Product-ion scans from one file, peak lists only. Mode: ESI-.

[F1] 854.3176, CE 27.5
854.3179|1.00
758.3107|0.05
525.2110|0.28
319.1548|0.20
250.1083|0.14
204.1030|0.04
121.0295|0.71

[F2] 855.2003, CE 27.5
463.0885|0.43
391.1037|0.50
301.0716|0.19
301.0352|0.21
300.0276|0.56
283.0598|0.05
271.0612|1.00
241.0504|0.05
229.0503|0.19
227.0716|0.05
199.0773|0.05
185.0604|0.06
151.0033|0.04
125.0244|0.15

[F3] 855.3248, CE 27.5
492.4889|0.12
397.0853|0.12
279.2321|0.14
249.9152|0.10
197.9506|0.12
121.0295|1.00
88.8689|0.12
82.9705|0.11

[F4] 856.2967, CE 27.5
856.2975|0.19
525.2135|0.56
319.1551|0.27
252.0877|0.05
121.0295|1.00

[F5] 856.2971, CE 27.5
856.2982|0.16
525.2133|0.52
319.1552|0.23
121.0295|1.00

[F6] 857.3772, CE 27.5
857.3771|0.64
179.0353|0.13
165.0194|1.00
164.0115|0.06
137.0244|0.37
125.0240|0.05
122.0373|0.21
121.0293|0.08

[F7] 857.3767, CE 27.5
857.3771|0.78
203.0713|0.04
179.0353|0.12
165.0192|1.00
164.0113|0.07
137.0244|0.36
122.0374|0.25
121.0296|0.09

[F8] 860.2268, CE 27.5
609.1469|0.75
301.0356|0.31
300.0275|1.00
271.0243|0.07
178.9984|0.04

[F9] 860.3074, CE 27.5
860.3096|1.00
828.3511|0.20
784.3066|0.22
672.2867|0.26
652.2596|0.19
628.0561|0.19
446.2108|0.18
408.4279|0.22
298.1092|0.35
121.0297|0.23
72.9932|0.15

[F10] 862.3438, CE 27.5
597.0229|0.93
481.5137|0.97
358.7926|0.99
295.1234|0.89
266.7059|0.86
115.8366|0.80
106.8738|1.00
82.0894|0.80
78.9596|0.81

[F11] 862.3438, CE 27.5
844.4739|0.92
346.7943|0.91
301.7516|0.98
300.3315|0.89
259.0615|1.00
178.9390|0.91

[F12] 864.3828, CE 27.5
121.0295|1.00

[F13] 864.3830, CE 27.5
543.2242|0.07
501.2135|0.19
391.1766|0.13
361.1656|0.06
320.1512|0.05
278.1400|0.19
265.1445|0.13
260.1290|0.05
247.1338|0.30
232.1343|0.22
134.0613|0.11
121.0295|1.00
111.0451|0.11
72.9931|0.05

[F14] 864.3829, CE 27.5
121.0295|1.00

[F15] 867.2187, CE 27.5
116.9286|1.00
99.9259|0.05

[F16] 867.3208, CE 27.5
61.9884|1.00

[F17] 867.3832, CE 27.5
265.1447|1.00
221.1548|0.96
205.1237|0.05
203.1445|0.07
193.1597|0.04
191.1442|0.14
177.1284|0.07

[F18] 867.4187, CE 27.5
237.1497|1.00

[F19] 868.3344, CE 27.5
868.3333|1.00
808.3169|0.05
525.2111|0.38
373.1637|0.04
319.1555|0.19
264.1242|0.14
218.1173|0.03
121.0296|0.77

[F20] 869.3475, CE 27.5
447.1281|0.22
421.2082|0.29
403.1395|0.44
241.0873|0.10
163.0407|0.09
137.0609|0.69
122.0374|0.38
121.0295|1.00

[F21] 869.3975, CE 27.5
307.1570|0.07
265.1446|1.00
247.1337|0.04
221.1547|0.96
205.1234|0.06
203.1445|0.06
191.1442|0.11
177.1284|0.07
121.0295|0.14
113.0241|0.05
97.0294|0.05

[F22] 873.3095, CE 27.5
61.9884|1.00

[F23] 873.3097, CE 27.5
61.9883|1.00

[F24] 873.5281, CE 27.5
449.2680|0.48
423.2521|0.33
281.2487|1.00
255.2330|0.76
185.0219|0.04
167.0110|0.08
110.9851|0.04

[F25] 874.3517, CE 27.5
730.3089|0.84
688.2977|0.06
250.1084|0.28
208.0979|1.00
190.0874|0.39
72.9930|0.04

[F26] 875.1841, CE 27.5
875.1823|0.31
749.1520|0.11
721.1210|0.14
603.1149|1.00
393.0970|0.04
353.0666|0.09
331.0471|0.24
315.0516|0.26
283.0247|0.04
282.0168|0.04
271.0618|0.07
255.0292|0.09
243.0300|0.09
177.0195|0.08
165.0195|0.38
164.0116|0.27
163.0033|0.08
137.0244|0.34
125.0244|0.19
109.0295|0.05

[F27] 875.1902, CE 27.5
595.1310|0.87
339.0722|0.04
301.0353|0.37
300.0276|1.00
271.0248|0.06
223.0611|0.27
164.0477|0.10
163.0399|0.09
151.0038|0.05
133.0143|0.15
119.0502|0.04
115.0037|0.04
71.0139|0.04

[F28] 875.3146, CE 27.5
689.2610|0.06
147.0452|1.00
121.0295|0.71

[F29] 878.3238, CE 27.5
89.0245|0.09
88.9881|1.00

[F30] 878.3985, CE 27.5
696.3373|0.06
121.0295|1.00

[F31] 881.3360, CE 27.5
121.0294|0.07
61.9884|1.00

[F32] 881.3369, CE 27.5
122.0327|0.05
121.0296|0.10
75.0086|0.11
61.9883|1.00

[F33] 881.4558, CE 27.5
509.3156|0.04
509.2394|1.00
125.0243|0.09

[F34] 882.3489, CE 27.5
882.3486|1.00
822.3295|0.04
525.2144|0.29
319.1552|0.20
278.1400|0.13
121.0296|0.65

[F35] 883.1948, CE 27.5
883.1946|1.00
745.1617|0.13
575.0833|0.24
419.0411|0.70
408.0486|0.06
401.0290|0.12
391.0465|0.18
390.0382|0.08
381.0608|0.06
380.0546|0.09
379.0462|0.06
367.0480|0.07
363.0511|0.12
351.0500|0.06
350.0425|0.12
257.0457|0.06
256.0382|0.06
229.0500|0.06
193.0142|0.09
178.9986|0.46
151.0038|0.26
125.0243|0.12

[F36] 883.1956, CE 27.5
883.1951|1.00
745.1646|0.15
575.0844|0.27
419.0409|0.66
401.0283|0.09
391.0469|0.17
390.0385|0.06
380.0545|0.07
373.0346|0.05
363.0524|0.12
351.0518|0.05
350.0444|0.14
281.0459|0.06
257.0450|0.05
256.0379|0.08
243.0294|0.06
229.0503|0.06
205.0137|0.06
193.0148|0.07
178.9987|0.42
151.0037|0.23
125.0243|0.12

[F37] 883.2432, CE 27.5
593.1519|1.00
285.0406|0.92
284.0328|0.76
255.0300|0.08
245.0933|0.21
203.0828|0.19
116.0353|0.05
74.0247|0.09

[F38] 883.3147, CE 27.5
61.9883|1.00

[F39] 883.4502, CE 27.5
389.1246|0.11
209.0457|1.00
151.0401|0.12
137.0609|0.26
136.0165|0.08

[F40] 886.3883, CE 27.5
664.8118|0.06
370.9551|0.07
368.7668|0.05
279.0515|0.06
208.0983|1.00
190.0884|0.11
165.1410|0.06
72.9930|0.23
67.9630|0.05

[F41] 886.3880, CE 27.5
529.1367|0.15
250.1094|1.00
208.0980|0.81
205.0870|0.16
189.8420|0.15
167.0212|0.15
166.1728|0.15
96.9693|0.16
72.9931|0.15
61.9838|0.13

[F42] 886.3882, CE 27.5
583.4697|0.12
539.1187|0.12
411.3347|0.11
409.6829|0.12
355.7506|0.12
257.1369|0.10
250.1094|1.00
240.9157|0.11
208.0985|0.79
190.0871|0.15
65.0053|0.11

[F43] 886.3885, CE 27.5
424.3977|0.07
258.9136|0.07
208.0979|1.00
190.0876|0.29
119.8362|0.08
96.9248|0.06
72.9931|0.17

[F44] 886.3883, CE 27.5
856.0851|0.09
425.0785|0.09
208.0975|1.00
190.0868|0.14
72.9928|0.10

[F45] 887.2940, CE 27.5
887.2979|0.35
735.2501|0.09
597.2129|0.18
475.1743|0.07
474.1681|0.06
447.1827|0.07
435.1815|1.00
289.0711|0.11
245.0818|0.08
137.0246|0.07

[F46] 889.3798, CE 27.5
623.2272|0.05
265.1445|1.00
221.1547|0.97
205.1235|0.07
203.1443|0.08
193.1598|0.04
191.1443|0.14
177.1286|0.07

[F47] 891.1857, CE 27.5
611.1261|0.64
317.0303|0.11
316.0226|1.00
271.0247|0.05

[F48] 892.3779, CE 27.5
121.0295|1.00

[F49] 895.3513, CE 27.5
528.2189|0.14
527.2221|0.16
526.2128|0.17
525.2158|0.12
329.1767|0.13
198.9467|0.10
122.0325|0.19
121.0297|1.00
81.1124|0.09
64.9568|0.09

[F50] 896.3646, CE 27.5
896.3575|1.00
781.4639|0.18
461.0636|0.16
243.7532|0.15
197.9406|0.12
193.8996|0.13
121.0288|0.17
117.0799|0.16

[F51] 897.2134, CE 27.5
897.2110|0.46
745.1639|0.81
609.1463|0.32
392.0554|0.08
301.0357|0.28
300.0276|0.46
283.0247|0.20
269.0090|0.12
255.0296|0.07
245.0446|0.06
243.0298|1.00
191.0345|0.06
177.0195|0.07
161.0245|0.11
160.0168|0.07
151.0037|0.06
148.0165|0.09
125.0244|0.42

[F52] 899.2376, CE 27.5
609.1467|0.90
301.0353|0.35
300.0276|1.00
271.0251|0.05
178.9987|0.04

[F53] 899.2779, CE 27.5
617.1308|0.26
331.0459|0.05
281.1396|0.87
237.1497|1.00
219.1389|0.06
193.1601|0.10
191.1443|0.32
165.0193|0.10
137.0244|0.05

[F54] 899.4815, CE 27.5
285.2072|1.00
121.0295|0.14

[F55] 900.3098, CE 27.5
238.0871|0.04
121.0296|0.07
89.0244|0.08
88.9880|1.00
87.0086|0.05

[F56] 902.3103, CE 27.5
222.0772|1.00
204.0668|0.08
180.0667|0.10
176.0717|0.19
148.0767|0.04
72.9931|0.21

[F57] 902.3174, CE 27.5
763.3477|0.97
583.4653|0.80
568.5305|1.00
439.7079|0.98
325.8880|0.81
293.9993|0.95
183.8487|0.82

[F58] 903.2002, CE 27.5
577.1359|1.00
425.0887|0.35
407.0778|0.36
339.0880|0.09
325.0571|0.05
289.0719|0.43
245.0817|0.22
209.0456|0.33
205.0506|0.05
203.0716|0.05
194.0223|0.10
175.0404|0.05
161.0244|0.18
151.0400|0.05
150.0327|0.17
137.0243|0.14
133.0145|0.27
125.0244|0.76
123.0446|0.04
115.0038|0.04

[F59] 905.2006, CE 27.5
595.1309|1.00
301.0354|0.38
300.0276|0.99
271.0249|0.06
193.0507|0.12
178.9986|0.05

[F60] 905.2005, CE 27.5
471.1145|0.22
453.1046|0.08
355.1035|0.15
193.0506|1.00
178.0272|0.08
149.0607|0.18
134.0373|0.10
71.0138|0.05

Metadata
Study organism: Taxus wallichiana var. chinensis
MS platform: Q Exactive
Dataset: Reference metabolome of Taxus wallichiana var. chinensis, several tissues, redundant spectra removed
